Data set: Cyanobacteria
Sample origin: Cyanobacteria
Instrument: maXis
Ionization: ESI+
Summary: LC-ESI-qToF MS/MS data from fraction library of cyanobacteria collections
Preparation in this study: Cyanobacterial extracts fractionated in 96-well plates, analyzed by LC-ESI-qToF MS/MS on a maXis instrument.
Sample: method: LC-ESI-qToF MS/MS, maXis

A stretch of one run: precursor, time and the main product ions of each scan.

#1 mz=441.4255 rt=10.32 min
peak_mz	Relative intensity
439.283	100
362.340	97
226.952	78
406.213	69
377.051	68
209.230	65
271.127	65
403.243	65
371.164	63
385.321	63
423.252	59
186.079	58
110.057	55
120.087	55
138.089	55
439.235	55
366.223	54
425.248	54
421.199	53
425.326	53
439.340	51
263.133	50

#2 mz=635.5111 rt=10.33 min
peak_mz	Relative intensity
561.286	100
562.290	47
563.299	37
461.231	15
564.303	12
607.290	10
460.224	10
533.255	9
535.267	8
459.218	6
589.282	6
447.216	5
534.260	5
473.232	5
489.260	4
462.236	4
519.239	4
487.247	3
608.299	3
565.306	3
606.289	3
362.924	3

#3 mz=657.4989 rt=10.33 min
peak_mz	Relative intensity
539.239	100
585.286	68
540.248	54
541.225	38
654.434	37
469.201	35
484.239	30
586.287	27
408.293	26
561.293	26
655.368	25
175.114	24
336.941	24
341.268	24
156.077	24
311.303	24
505.866	23
460.337	23
258.167	22
655.408	22
233.074	21
241.107	21

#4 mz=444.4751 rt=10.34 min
peak_mz	Relative intensity
441.296	100
139.097	66
363.347	60
442.299	55
441.778	49
242.943	43
291.141	41
427.372	41
376.321	37
428.368	36
383.146	35
362.343	34
342.191	32
427.310	31
205.128	29
307.967	28
348.292	28
398.335	28
217.117	28

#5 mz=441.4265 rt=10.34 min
peak_mz	Relative intensity
439.281	100
362.341	49
439.241	49
306.887	37
315.149	33
139.102	32
144.885	32
304.985	30
375.129	29
292.025	28
183.122	26
363.342	26
158.964	25
435.439	22
397.252	21
439.376	20
226.946	19

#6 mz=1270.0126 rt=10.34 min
peak_mz	Relative intensity
635.323	100
636.324	45
634.317	12
637.328	10
658.322	4
638.322	4
657.304	4
135.007	3
362.927	3
636.450	3
636.074	3
1050.374	3
637.072	3
425.227	3
541.913	3
679.325	3
359.219	3
815.502	3
639.822	3
869.497	3
634.863	3
709.441	3

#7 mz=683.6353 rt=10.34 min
peak_mz	Relative intensity
681.460	100
158.964	91
645.461	91
614.341	90
362.921	69
226.950	61
301.178	56
680.456	53
355.087	51
387.125	51
572.387	51
611.445	50
293.250	46
391.160	46
526.452	46
372.141	45
297.292	44
334.196	44
137.917	42
235.117	42
283.268	42
345.057	42

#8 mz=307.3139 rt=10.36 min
peak_mz	Relative intensity
305.158	100
305.120	6
136.107	4
305.318	4
204.086	4
149.020	4
196.997	4
244.847	3
260.091	3
305.294	3
283.807	3
172.886	3
140.174	3
143.108	3
186.979	3
239.140	3

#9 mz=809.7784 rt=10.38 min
peak_mz	Relative intensity
721.444	100
497.308	60
722.454	35
807.527	35
569.332	31
680.439	28
791.525	26
315.100	24
185.041	22
625.386	21
570.328	20
301.091	19
679.426	18
371.167	17
723.461	16
693.451	16
792.531	16
377.274	15
553.291	15
793.523	14
226.952	13
425.215	13

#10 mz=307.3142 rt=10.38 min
peak_mz	Relative intensity
305.156	100
305.301	11
119.088	9
285.892	8
135.124	7
121.109	7
247.206	6
171.098	6

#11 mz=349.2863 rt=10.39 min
peak_mz	Relative intensity
347.250	100
347.131	56
307.261	52
347.174	48
347.211	48
275.115	47
226.950	44
244.054	41
349.290	41
307.212	40
283.079	38

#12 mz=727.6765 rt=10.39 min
peak_mz	Relative intensity
309.130	100
724.498	94
441.295	83
288.160	74
149.057	67
308.220	65
353.905	65
226.949	64
592.826	64
224.147	63
657.361	57
466.280	56
233.110	53
724.367	53
161.128	52
307.229	52
704.460	52
202.039	51
467.286	51
706.490	51
725.447	51
627.483	50

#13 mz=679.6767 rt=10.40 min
peak_mz	Relative intensity
677.500	100
217.104	48
613.342	48
226.953	44
577.190	43
313.271	33
645.466	30
581.181	26
561.979	24
506.303	24
636.261	23
192.145	23
579.187	23
202.959	22
327.276	22
313.236	21
343.104	21
508.362	21
407.280	21
188.071	20
247.206	20
519.364	20

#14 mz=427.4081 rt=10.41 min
peak_mz	Relative intensity
226.950	100
425.230	61
411.363	51
425.364	47
170.110	42
315.148	41
261.180	40
95.083	39
187.065	39
157.100	38
158.963	38
213.162	37
424.488	35
217.151	34
273.223	34
295.232	34
161.135	33
209.079	33
316.145	33
112.129	31
237.217	31
239.170	31

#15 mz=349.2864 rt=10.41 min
peak_mz	Relative intensity
347.252	100
331.273	68
91.054	61
280.141	61
168.141	60
133.094	46
318.182	45
253.209	44
283.243	40
181.062	37
334.235	37
284.809	36

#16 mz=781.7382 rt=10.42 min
peak_mz	Relative intensity
469.273	100
553.298	70
470.285	33
273.144	31
441.294	31
239.170	29
651.417	27
778.572	27
779.580	26
554.298	26
519.316	25
644.484	24
185.047	21
343.089	21
177.091	20
357.185	20
109.063	20
242.927	20
653.385	19
773.815	19
367.217	18
191.070	18

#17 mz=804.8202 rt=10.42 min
peak_mz	Relative intensity
721.447	100
497.306	53
569.329	38
313.274	31
791.528	27
583.346	17
722.447	15
301.089	15
373.110	14
625.388	14
385.183	11
335.261	10
591.497	10
507.403	10
377.262	10
680.446	9
669.417	9
315.103	8
371.169	8
792.530	7
679.438	7
467.373	7

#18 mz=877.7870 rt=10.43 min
peak_mz	Relative intensity
809.538	100
831.522	63
810.545	60
553.298	55
299.070	44
721.450	43
722.450	37
497.304	36
575.277	34
832.530	32
259.079	29
554.298	27
680.447	27
537.306	24
301.212	23
791.524	22
811.544	21
339.187	17
569.331	14
712.443	14
340.193	12
731.503	12

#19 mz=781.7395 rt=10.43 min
peak_mz	Relative intensity
469.275	100
470.281	78
651.409	72
553.300	66
285.238	51
423.195	45
249.116	43
554.305	39
335.214	37
763.622	36
121.101	35
226.951	35
245.119	34
778.580	33
99.041	31
315.117	31
652.399	31
115.113	29
149.065	28
243.082	28
371.193	27
158.966	27

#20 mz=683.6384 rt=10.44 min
peak_mz	Relative intensity
348.252	100
681.484	96
541.226	83
669.470	69
645.470	68
521.419	62
406.124	61
646.467	61
411.225	59
591.457	59
121.101	58
283.110	57
680.476	56
430.908	55
521.387	55
681.404	55
405.129	54
360.015	53
162.102	52
368.136	51
387.128	51
571.297	50

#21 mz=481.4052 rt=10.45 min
peak_mz	Relative intensity
441.296	100
442.305	25
439.283	16
481.400	10
232.127	8
140.068	8
441.389	7
237.064	7
443.309	7
143.022	6
417.389	6
478.278	6
391.246	6
391.911	6
131.041	6
229.135	6
479.385	6
455.258	6
123.157	6
261.174	6
315.152	6
413.253	6

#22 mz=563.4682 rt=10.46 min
peak_mz	Relative intensity
535.303	100
535.276	75
536.308	63
447.221	51
435.254	46
534.261	38
461.235	33
462.239	29
537.305	27
561.279	26
507.276	24
434.245	21
536.270	20
433.237	19
433.205	19
436.261	16
561.320	16
448.223	15
430.912	15
517.257	15
434.209	13
448.261	12

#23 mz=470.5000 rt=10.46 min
peak_mz	Relative intensity
192.063	100
116.051	21
265.962	17
428.183	15
173.124	15
296.771	14
468.355	13
468.797	13
215.011	12
226.949	12
313.273	11
174.113	11
386.808	11
416.228	11
429.299	11
123.115	10
133.085	10
467.389	10
268.020	10
413.225	10
172.114	10
285.997	10

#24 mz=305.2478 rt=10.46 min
peak_mz	Relative intensity
303.149	100
149.021	55
303.229	55
238.906	54
303.190	54
212.242	53
236.122	53
190.165	50
303.108	49

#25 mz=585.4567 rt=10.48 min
peak_mz	Relative intensity
583.393	100
361.236	89
582.392	88
585.458	65
217.149	64
203.124	60
583.335	60
362.246	59
147.116	58
362.932	58
511.358	57
582.922	55
217.099	53
226.954	53
249.220	53
433.162	53
457.280	52
497.193	52
327.183	51
171.064	50
551.333	50
313.279	49

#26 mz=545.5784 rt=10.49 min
peak_mz	Relative intensity
543.348	100
530.376	92
481.264	82
347.196	79
127.040	74
389.347	64
275.165	63
66.022	60
200.946	60
112.050	59
543.241	59
121.063	58
293.136	56
150.126	55
458.221	55
542.385	55
125.105	53
181.089	53
503.357	53
542.301	53
305.141	52
487.915	52

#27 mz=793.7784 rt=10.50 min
peak_mz	Relative intensity
497.306	100
537.302	44
498.311	30
791.526	18
538.306	17
376.242	15
313.280	14
790.510	12
239.232	11
475.325	11
261.213	10
319.226	10
377.258	9
499.316	9
441.303	9
539.312	8
240.236	7
631.484	7
727.458	7
657.305	7
586.279	7
243.082	6

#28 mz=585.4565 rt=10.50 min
peak_mz	Relative intensity
226.951	100
582.398	99
583.280	99
583.348	80
127.036	74
583.403	73
457.221	71
487.234	68
295.222	67
529.372	63
217.099	57
501.203	57
224.139	56
218.091	55
447.925	54
329.129	52
365.115	52
551.856	52
333.203	51
497.220	51
583.880	51
248.165	49

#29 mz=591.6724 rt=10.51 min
peak_mz	Relative intensity
589.442	100
261.220	31
173.075	28
335.254	23
525.283	19
503.249	15
573.499	15
252.873	14
588.522	13
313.278	12
314.279	12
262.221	11
455.318	10
145.106	10
589.348	10
336.253	9
107.047	9
438.395	9
325.773	9
560.966	9
320.868	8
318.261	8

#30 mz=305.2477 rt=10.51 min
peak_mz	Relative intensity
303.105	100
303.260	98
231.146	73
305.247	63
246.154	57
303.148	51
